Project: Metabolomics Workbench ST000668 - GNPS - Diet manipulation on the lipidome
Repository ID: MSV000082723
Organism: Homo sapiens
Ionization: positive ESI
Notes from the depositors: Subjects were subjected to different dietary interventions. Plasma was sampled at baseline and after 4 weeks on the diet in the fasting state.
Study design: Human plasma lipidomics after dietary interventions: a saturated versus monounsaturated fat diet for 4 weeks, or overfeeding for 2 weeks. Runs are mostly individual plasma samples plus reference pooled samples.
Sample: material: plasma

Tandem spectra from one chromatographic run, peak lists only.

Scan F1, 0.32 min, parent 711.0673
25-100%: 336.0331 338.0305 340.0270
0-25%: 177.0324 179.0291 283.0322 285.0291 287.0262 391.0297 442.0333 444.0298 446.0263 497.0298 499.0262

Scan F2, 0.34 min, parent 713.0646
25-100%: 336.0531 338.0504 340.0475 446.0534
0-25%: 177.0430 179.0402 283.0495 285.0462 287.0436 342.0439 391.0528 393.0498 444.0562 448.0501 497.0587 499.0564 501.0527 552.0599 553.0585 660.0615 713.0652

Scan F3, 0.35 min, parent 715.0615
25-100%: 338.0504 340.0475 342.0443
0-25%: 177.0429 179.0401 181.0368 285.0461 287.0435 336.0526 344.0407 391.0527 393.0495 395.0467 444.0560 446.0530 448.0500 450.0471 499.0563 501.0532 503.0501 554.0549 715.0624

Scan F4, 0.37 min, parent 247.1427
25-100%: 162.1124 203.0529
0-25%: 82.9444 104.9922 112.8951 114.8931 186.9956 202.9664 202.9809

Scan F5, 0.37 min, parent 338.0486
25-100%: 186.9949 268.9978
0-25%: 162.1130 202.9735 203.0509 246.9517 268.8340

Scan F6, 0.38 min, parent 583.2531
25-100%: 136.9409 138.9380 482.9314 583.2510
0-25%: 112.8972 114.8890 116.8923 218.9398 222.9894 236.9141 278.8907 292.8731 297.1213 318.9134 320.9215

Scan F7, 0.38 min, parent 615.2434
25-100%: 136.9396 297.1225 583.2542
0-25%: 114.8934 138.9382 218.9445 220.9370 236.9136 270.8232 292.8780 294.8748 299.1434 300.9496 316.9253 318.9202 320.9149 332.8965 418.8842 434.8380 484.9212 582.9030 583.3166

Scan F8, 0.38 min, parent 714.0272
25-100%: 136.9394 234.9171 292.8733 297.1240 316.9207 318.9153 583.2584 614.8231 615.2385
0-25%: 218.9435 220.9400 236.9153 270.8275 276.8996 299.1389 308.8513 332.8937 484.9236 488.8305 516.8575 554.8550 583.2987

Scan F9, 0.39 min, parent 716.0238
25-100%: 136.9394 218.9433 234.9173 292.8758 294.8716 316.9198 583.2568
0-25%: 220.9405 236.9159 276.9019 284.9712 297.1249 299.1391 302.9437 318.9169 332.8951 480.9171 512.8760 516.8370 583.3456 614.8152 615.8484

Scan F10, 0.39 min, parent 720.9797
25-100%: 218.9415 234.9149 278.8981 292.8743 294.8727 300.9449 316.9169 332.8940 458.8812 540.8790 583.2551
0-25%: 136.9394 236.9142 276.9008 297.1235 318.9176 334.8939 456.8838 496.8997 556.8515 580.8867 715.9405

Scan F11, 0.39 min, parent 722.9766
25-100%: 136.9389 218.9426 234.9194 268.8304 270.8268 292.8728 294.8743 300.9437 308.8477 316.9185 332.8922 458.8780 540.8784 556.8552 578.9013 583.2542 713.7937 720.6833 720.8657
0-25%: 278.9018 318.9170 524.7385

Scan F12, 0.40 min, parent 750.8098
25-100%: 136.9399 292.8749 294.8719 316.9205 472.8590 540.8860 554.8591 570.8300 638.8530 652.8333 750.8080
0-25%: 218.9421 234.9153 278.9005 300.9442 318.9163 332.8901 456.8838 458.8755 488.8307 496.8959 612.8441
